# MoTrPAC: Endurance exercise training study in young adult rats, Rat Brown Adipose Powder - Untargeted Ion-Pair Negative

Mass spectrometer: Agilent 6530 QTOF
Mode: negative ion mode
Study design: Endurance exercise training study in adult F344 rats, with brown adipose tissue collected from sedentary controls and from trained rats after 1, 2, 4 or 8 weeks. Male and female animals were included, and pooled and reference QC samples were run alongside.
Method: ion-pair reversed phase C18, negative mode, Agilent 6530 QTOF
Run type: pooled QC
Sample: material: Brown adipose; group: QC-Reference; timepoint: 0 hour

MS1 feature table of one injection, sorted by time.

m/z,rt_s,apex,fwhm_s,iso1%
658.944,125,3.4e3,21,-
410.943,125,3.2e3,24,-
650.934,125,2.7e3,16,-
644.989,125,2.7e3,20,-
232.999,125,2.5e3,10,-
740.944,125,2.0e3,14,-
408.962,125,1.9e3,10,-
412.935,125,1.9e3,43,-
231.979,125,1.9e3,35,-
396.876,126,2.9e3,19,-
660.952,126,2.1e3,5,-
395.970,126,2.0e3,9,-
627.017,127,3.3e3,17,-
256.094,127,2.0e3,11,-
420.059,128,7.1e3,9,25
442.041,128,3.7e3,8,-
524.043,128,3.0e3,5,-
502.057,128,2.9e3,11,-
378.010,128,2.7e3,13,-
360.038,128,2.7e3,8,-
284.051,128,2.6e3,11,-
553.972,128,2.4e3,8,-
412.996,128,2.1e3,7,-
430.971,128,1.8e3,7,-
356.028,129,6.2e3,9,-
460.013,129,3.4e3,8,-
344.072,129,2.6e3,11,-
448.057,129,2.2e3,10,-
496.045,129,2.1e3,11,-
982.020,129,1.8e3,7,-
451.078,129,1.7e3,11,-
354.083,130,3.8e3,10,-
497.151,130,3.7e3,9,-
392.151,130,2.4e3,8,-
202.048,130,2.4e3,8,-
358.026,130,2.3e3,8,-
535.999,130,1.8e3,7,-
491.132,131,5.8e3,9,27
573.135,131,2.9e3,8,-
509.105,131,2.8e3,9,-
449.081,131,2.3e3,7,-
327.062,131,1.9e3,10,-
383.126,132,7.1e3,7,-
189.097,132,6.6e3,9,-
415.148,132,6.4e3,8,25
360.137,132,3.7e3,6,-
467.046,132,2.9e3,14,-
580.168,132,2.7e3,6,-
519.128,132,2.1e3,7,-
471.058,132,1.8e3,19,-
213.094,132,1.7e3,4,-
289.184,133,7.3e3,7,-
306.050,133,6.3e3,7,-
486.222,133,6.2e3,6,-
480.203,133,5.8e3,6,-
339.163,133,4.7e3,8,-
568.225,133,4.5e3,6,-
612.193,133,3.3e3,8,-
405.104,133,3.1e3,8,-
429.100,133,3.0e3,9,-
492.241,133,3.0e3,5,-
417.063,133,2.9e3,8,-
250.952,133,2.7e3,10,-
457.183,133,2.7e3,6,-
342.173,133,2.5e3,5,-
513.114,133,2.4e3,7,-
498.173,133,2.3e3,5,-
500.168,133,2.3e3,5,-
611.172,133,2.2e3,9,-
453.087,133,2.2e3,22,-
531.085,133,2.1e3,6,-
310.122,133,2.1e3,7,-
639.298,133,2.1e3,5,-
451.163,133,2.1e3,6,-
644.209,133,2.0e3,6,-
384.134,133,1.9e3,5,-
574.244,133,1.8e3,4,-
655.137,133,1.7e3,5,-
409.129,134,6.6e3,9,32
304.103,134,6.0e3,7,-
325.042,134,5.6e3,7,-
562.207,134,4.5e3,6,-
427.102,134,4.2e3,8,-
310.150,134,3.9e3,8,-
442.261,134,2.9e3,6,-
473.062,134,2.7e3,6,-
394.072,134,2.5e3,22,-
499.068,134,2.2e3,5,-
469.136,134,2.2e3,6,-
277.085,134,2.1e3,5,-
507.161,134,2.0e3,5,-
551.140,134,1.9e3,6,-
539.203,134,1.8e3,6,-
626.135,134,1.8e3,6,-
770.186,134,1.8e3,5,-
468.053,134,1.8e3,20,-
676.231,134,1.7e3,5,-
398.061,135,3.1e3,9,-
312.069,135,2.8e3,9,-
386.108,135,2.6e3,10,-
476.074,135,2.3e3,24,-
326.989,136,3.8e3,15,-
380.090,136,2.9e3,9,-
462.093,136,2.5e3,10,-
634.059,136,2.4e3,9,-
763.148,136,1.9e3,7,-
290.944,136,1.9e3,11,-
458.103,137,5.7e3,22,-
236.003,137,4.9e3,13,-
424.137,137,3.3e3,7,-
545.023,137,2.8e3,9,-
367.975,137,2.7e3,9,-
548.038,137,2.5e3,15,-
413.002,137,2.2e3,12,-
309.016,137,2.1e3,13,-
621.007,138,3.5e3,11,-
616.089,138,3.4e3,15,-
540.106,138,2.7e3,27,-
387.026,138,2.6e3,5,-
640.972,138,2.5e3,4,-
582.007,138,2.2e3,14,-
391.023,138,2.0e3,8,-
455.994,138,2.0e3,11,-
531.983,138,1.8e3,7,-
786.033,138,1.7e3,5,-
610.069,139,3.6e3,5,34
634.065,139,3.5e3,15,-
630.039,139,2.8e3,27,-
395.094,139,2.4e3,4,-
483.053,139,2.2e3,6,-
410.937,139,2.2e3,14,-
492.946,139,2.1e3,5,-
698.096,139,2.0e3,10,-
549.047,139,1.8e3,22,-
534.085,140,5.8e3,16,-
546.040,140,5.5e3,25,32
628.044,140,4.7e3,15,-
464.037,140,4.4e3,20,-
472.053,140,3.8e3,21,-
528.069,140,3.7e3,26,-
692.074,140,2.2e3,14,-
648.014,140,1.9e3,7,-
470.056,141,7.2e3,25,-
552.059,141,5.1e3,25,-
605.159,141,4.9e3,20,-
705.135,141,3.9e3,11,-
699.116,141,3.7e3,13,38
629.153,141,3.1e3,12,-
681.144,141,2.4e3,20,-
382.118,141,2.1e3,12,-
514.073,141,2.0e3,11,-
574.098,141,1.9e3,12,-
542.129,141,1.9e3,8,-
635.088,141,1.9e3,7,-
600.249,142,6.7e3,8,-
529.176,142,6.7e3,11,-
432.072,142,3.4e3,10,-
611.179,142,3.0e3,19,-
682.255,142,2.9e3,8,-
770.188,142,2.6e3,9,-
543.199,142,2.3e3,11,-
384.147,142,2.3e3,11,-
576.103,142,2.3e3,7,-
752.218,142,2.2e3,5,-
300.116,142,2.1e3,14,-
658.163,142,2.1e3,8,-
852.191,142,2.0e3,8,-
571.151,142,2.0e3,7,-
620.220,142,1.9e3,4,-
595.233,142,1.9e3,8,-
539.125,142,1.8e3,6,-
537.109,142,1.7e3,8,-
371.188,143,6.4e3,8,-
612.202,143,5.9e3,8,35
417.066,143,5.7e3,8,33
588.113,143,5.0e3,8,-
694.207,143,4.7e3,9,31
246.028,143,4.6e3,21,-
576.160,143,4.2e3,8,-
270.006,143,4.1e3,10,-
543.127,143,3.7e3,10,-
676.234,143,3.7e3,9,-
771.299,143,3.6e3,6,-
555.234,143,3.2e3,8,-
435.037,143,3.1e3,7,-
505.085,143,3.0e3,16,-
687.163,143,2.8e3,11,-
776.209,143,2.8e3,8,-
295.204,143,2.8e3,8,-
606.273,143,2.8e3,8,-
818.381,143,2.6e3,5,-
524.158,143,2.4e3,13,-
824.399,143,2.4e3,4,-
385.140,143,2.4e3,6,-
456.213,143,2.3e3,5,-
456.122,143,2.2e3,5,-
368.146,143,2.2e3,4,-
841.265,143,2.2e3,4,-
431.084,143,2.2e3,5,-
722.264,143,1.8e3,4,-
589.109,143,1.8e3,6,-
136.108,144,7.9e3,9,-
583.300,144,7.8e3,6,36
561.171,144,7.6e3,8,-
549.215,144,7.5e3,9,27
665.304,144,7.0e3,6,29
454.216,144,6.9e3,6,-
536.219,144,6.4e3,7,-
423.083,144,6.4e3,9,-
671.323,144,6.4e3,7,-
595.339,144,6.3e3,7,-
601.270,144,5.8e3,5,39
61.989,144,5.7e3,17,-
607.293,144,5.5e3,5,-
524.265,144,5.5e3,8,-
742.397,144,4.6e3,5,-
453.193,144,4.5e3,9,-
683.275,144,4.4e3,6,-
736.377,144,4.1e3,5,-
131.945,144,4.0e3,18,-
765.278,144,3.9e3,6,-
753.326,144,3.8e3,7,-
563.168,144,3.8e3,8,-
754.348,144,3.6e3,4,-
677.342,144,3.5e3,6,-
523.060,144,3.4e3,6,-
308.046,144,3.4e3,11,-
689.294,144,3.3e3,6,-
499.070,144,3.2e3,9,-
714.246,144,3.2e3,6,-
538.216,144,3.2e3,5,-
594.132,144,3.1e3,6,-
606.178,144,2.8e3,7,-
747.308,144,2.7e3,7,-
564.180,144,2.7e3,7,-
748.416,144,2.7e3,4,-
842.372,144,2.6e3,5,-
760.369,144,2.5e3,4,-
677.250,144,2.4e3,6,-
582.178,144,2.4e3,7,-
670.214,144,2.3e3,8,-
685.275,144,2.2e3,4,-
535.198,144,2.1e3,19,-
432.033,144,2.1e3,5,-
836.353,144,2.0e3,4,-
564.019,144,2.0e3,22,-
601.357,144,2.0e3,4,-
847.284,144,2.0e3,6,-
173.962,144,1.9e3,8,-
533.005,144,1.9e3,10,-
741.192,144,1.9e3,5,-
179.056,144,1.8e3,6,-
691.292,144,1.8e3,5,-
702.222,144,1.8e3,6,-
594.230,145,7.7e3,9,-
218.111,145,5.5e3,11,-
465.146,145,5.4e3,10,-
702.293,145,4.4e3,6,-
383.143,145,4.3e3,9,-
303.046,145,4.0e3,6,-
643.172,145,3.9e3,8,-
567.191,145,3.9e3,8,-
558.164,145,3.8e3,7,-
618.222,145,3.8e3,8,-
517.038,145,3.6e3,11,-
696.276,145,3.4e3,7,-
570.142,145,3.4e3,7,-
547.149,145,3.4e3,9,-
450.192,145,3.3e3,5,-
379.174,145,3.2e3,7,-
588.211,145,3.0e3,7,-
467.142,145,2.9e3,11,-
700.231,145,2.8e3,4,-
720.265,145,2.8e3,6,-
452.207,145,2.6e3,5,-
609.290,145,2.6e3,4,-
375.122,145,2.5e3,8,-
652.148,145,2.5e3,6,-
716.244,145,2.4e3,4,-
590.109,145,2.3e3,4,-
221.085,145,2.3e3,6,-
103.921,145,2.1e3,9,-
542.238,145,2.0e3,5,-
725.176,145,1.9e3,7,-
767.274,145,1.9e3,6,-
759.256,145,1.9e3,6,-
133.923,145,1.9e3,9,-
441.055,145,1.8e3,7,-
100.934,146,7.0e3,16,-
541.129,146,6.7e3,10,-
478.142,146,6.6e3,12,-
118.929,146,6.1e3,14,-
115.921,146,6.0e3,15,-
375.003,146,4.0e3,6,-
310.151,146,3.9e3,8,-
535.109,146,3.9e3,9,-
631.220,146,3.5e3,10,-
517.139,146,3.5e3,13,-
599.142,146,3.5e3,18,49
688.185,146,3.0e3,9,-
625.131,146,2.8e3,18,-
649.190,146,2.8e3,9,-
701.105,146,2.4e3,14,-
620.120,146,2.3e3,6,-
519.035,146,2.2e3,11,-
676.138,146,2.1e3,8,-
683.120,146,2.0e3,9,-
299.044,146,1.9e3,6,-
577.098,146,1.7e3,14,-
376.099,147,7.5e3,24,-
111.021,147,6.8e3,14,-
430.077,147,5.8e3,11,-
402.159,147,5.7e3,10,-
131.916,147,5.3e3,15,-
623.133,147,5.3e3,12,-
368.077,147,4.5e3,12,-
200.057,147,4.3e3,13,-
390.051,147,4.1e3,13,-
625.202,147,3.9e3,10,42
490.097,147,3.8e3,11,-
617.113,147,3.7e3,11,35
487.089,147,3.1e3,9,-
277.084,147,3.0e3,9,-
303.943,147,3.0e3,13,-
572.099,147,2.8e3,12,-
560.148,147,2.3e3,12,-
781.117,147,2.1e3,21,-
385.946,147,2.1e3,19,-
647.174,147,2.1e3,11,-
466.036,147,2.0e3,26,-
717.094,147,2.0e3,7,-
457.124,147,1.8e3,8,-
110.025,148,6.8e3,14,-
554.127,148,4.9e3,13,-
472.125,148,4.7e3,14,-
446.066,148,4.3e3,25,-
512.079,148,3.9e3,14,-
416.017,148,3.8e3,14,-
576.106,148,3.5e3,12,-
303.083,148,3.2e3,14,-
588.056,148,2.9e3,7,-
345.992,148,2.7e3,23,-
536.056,148,2.7e3,14,-
548.036,148,2.7e3,9,-
543.047,148,2.4e3,10,-
629.043,148,2.2e3,9,-
582.007,148,2.2e3,6,-
659.099,148,2.0e3,8,-
550.054,148,1.9e3,5,-
521.054,148,1.9e3,11,-
385.050,148,1.9e3,20,-
407.069,149,5.4e3,7,-
347.047,149,3.9e3,7,-
279.039,149,3.6e3,14,-
483.054,149,3.4e3,7,-
443.003,149,3.4e3,13,-
610.068,149,3.1e3,8,-
509.113,149,3.0e3,7,-
449.978,149,2.4e3,9,-
494.071,149,2.3e3,10,-
612.042,149,2.3e3,7,-
518.989,149,2.1e3,6,-
467.951,149,2.0e3,9,-
646.021,149,2.0e3,24,-
498.019,149,1.9e3,5,-
467.047,149,1.8e3,4,-
401.052,150,7.8e3,8,-
441.007,150,7.3e3,8,-
505.034,150,5.8e3,6,-
382.981,150,4.8e3,8,28
516.991,150,3.8e3,7,-
710.048,150,3.4e3,21,-
464.987,150,3.2e3,5,-
554.057,150,2.5e3,24,-
362.997,150,2.2e3,8,-
429.051,150,2.1e3,5,-
570.056,150,2.0e3,12,-
412.067,150,1.9e3,7,-
534.957,150,1.8e3,7,-
423.033,151,5.8e3,8,-
562.987,151,4.1e3,14,-
523.008,151,3.0e3,10,-
451.983,151,2.3e3,9,-
458.927,151,2.2e3,13,-
531.980,151,2.1e3,12,-
525.000,151,2.0e3,9,-
476.964,152,4.2e3,17,47
410.938,152,3.1e3,18,-
455.996,152,2.1e3,13,-
588.026,152,2.0e3,8,-
613.974,152,1.8e3,7,-
545.014,153,4.3e3,13,-
576.940,153,3.6e3,17,-
540.971,153,2.6e3,15,-
796.963,153,2.1e3,12,-
173.013,153,2.0e3,18,-
574.949,154,5.3e3,18,-
143.991,154,4.5e3,15,-
400.979,154,3.7e3,19,34
510.935,154,3.4e3,20,-
